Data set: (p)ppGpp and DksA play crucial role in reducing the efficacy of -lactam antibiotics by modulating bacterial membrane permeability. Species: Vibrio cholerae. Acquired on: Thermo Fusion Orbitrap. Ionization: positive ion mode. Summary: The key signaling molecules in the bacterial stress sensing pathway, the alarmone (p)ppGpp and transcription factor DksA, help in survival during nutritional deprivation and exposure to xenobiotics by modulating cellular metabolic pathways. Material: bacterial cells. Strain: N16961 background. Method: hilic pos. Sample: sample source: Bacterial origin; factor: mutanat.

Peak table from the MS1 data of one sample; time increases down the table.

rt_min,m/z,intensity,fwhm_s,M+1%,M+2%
4.20,244.7869,2.5e4,58,-,-
4.20,287.7798,1.8e4,92,-,-
4.20,864.5280,1.3e4,64,-,-
4.20,818.3594,1.3e4,94,-,-
4.20,847.5932,1.0e4,51,-,-
4.20,841.6015,9.8e3,85,-,-
4.20,887.4547,9.5e3,85,-,-
4.20,376.6782,6.0e3,48,-,-
4.20,825.6275,5.8e3,23,-,-
4.20,236.9153,5.2e3,51,-,-
4.20,865.5644,5.1e3,43,-,-
4.20,218.1539,5.0e3,34,-,-
4.20,934.2687,4.9e3,19,-,-
4.20,911.3423,4.9e3,41,-,-
4.20,104.9924,4.5e3,51,-,-
4.20,217.0972,4.5e3,28,-,-
4.20,943.2898,4.5e3,16,-,-
4.20,284.8053,4.5e3,27,-,-
4.23,334.6934,3.4e4,58,-,-
4.23,338.6881,3.4e4,128,-,-
4.23,333.3000,3.1e4,296,-,-
4.23,861.5700,1.7e4,50,-,-
4.23,289.7771,1.5e4,58,-,-
4.23,254.9668,1.1e4,41,-,-
4.23,260.1605,9.4e3,28,-,-
4.23,252.1806,6.5e3,220,-,-
4.23,362.9740,6.4e3,74,-,-
4.23,131.1179,5.4e3,9,-,-
4.23,238.9929,4.9e3,16,-,-
4.26,408.6261,1.8e4,55,-,-
4.26,882.4995,1.2e4,57,-,-
4.26,884.4965,9.3e3,83,-,-
4.26,922.3608,8.1e3,43,-,-
4.26,251.2047,7.6e3,160,-,-
4.26,556.2754,7.1e3,172,-,-
4.26,844.6349,7.0e3,60,-,-
4.26,306.2639,6.4e3,62,-,-
4.26,99.0806,6.2e3,55,-,-
4.26,850.5514,6.2e3,41,-,-
4.26,860.5343,5.8e3,37,-,-
4.26,215.8447,5.4e3,57,-,-
4.26,948.2460,5.4e3,18,-,-
4.26,888.4156,5.1e3,30,-,-
4.26,298.7258,5.1e3,25,-,-
4.26,235.1904,5.0e3,34,-,-
4.26,502.2649,4.8e3,44,-,-
4.26,351.3299,4.8e3,41,-,-
4.26,173.0921,4.7e3,16,-,-
4.29,260.7609,4.4e4,128,-,-
4.29,318.7195,2.3e4,64,-,-
4.29,282.0487,1.6e4,21,-,-
4.29,170.8544,1.1e4,160,-,-
4.29,345.7385,1.0e4,69,-,-
4.29,172.0945,9.3e3,7,-,-
4.29,855.5788,9.1e3,32,-,-
4.29,306.2428,8.3e3,115,-,-
4.29,883.4603,8.0e3,81,-,-
4.29,869.4836,7.7e3,34,-,-
4.29,899.4345,7.0e3,50,-,-
4.29,927.3162,6.1e3,80,-,-
4.29,924.3579,5.9e3,46,-,-
4.29,172.1526,5.9e3,60,-,-
4.29,268.8314,5.5e3,32,-,-
4.29,491.2683,5.0e3,25,-,-
4.29,299.0541,4.9e3,34,-,-
4.32,823.7054,7.1e3,80,-,-
4.32,349.7332,7.0e3,51,-,-
4.32,226.1802,5.7e3,115,-,-
4.32,764.3489,5.2e3,12,-,-
4.32,107.0704,5.1e3,37,-,-
4.32,969.1746,4.9e3,23,-,-
4.32,264.2533,4.9e3,44,-,-
4.32,372.6584,4.9e3,25,-,-
4.35,211.1805,1.2e4,11,-,-
4.35,188.1281,8.3e3,25,-,-
4.35,826.6637,8.3e3,90,-,-
4.35,834.6492,8.2e3,46,-,-
4.35,452.3219,8.1e3,112,-,-
4.35,302.7456,7.0e3,57,-,-
4.35,784.8047,6.5e3,28,-,-
4.35,867.4863,5.8e3,28,-,-
4.35,205.0859,4.9e3,21,-,-
4.38,297.0582,2.4e4,119,-,-
4.38,202.1438,2.1e4,27,-,-
4.38,471.3179,1.2e4,11,-,-
4.38,380.6726,9.0e3,83,-,-
4.38,263.1391,8.5e3,12,-,-
4.38,497.5984,8.2e3,73,-,-
4.38,480.2805,7.2e3,161,-,-
4.38,522.5974,6.7e3,94,-,-
4.38,75.0999,6.1e3,85,-,-
4.38,409.2717,6.1e3,90,-,-
4.38,199.2057,5.8e3,51,-,-
4.38,913.3396,5.3e3,27,-,-
4.38,564.4808,5.1e3,44,-,-
4.38,876.5078,5.0e3,11,-,-
4.38,467.1681,4.8e3,35,-,-
4.38,926.3554,4.7e3,34,-,-
4.38,573.5283,4.4e3,37,-,-
4.38,291.7747,4.3e3,46,-,-
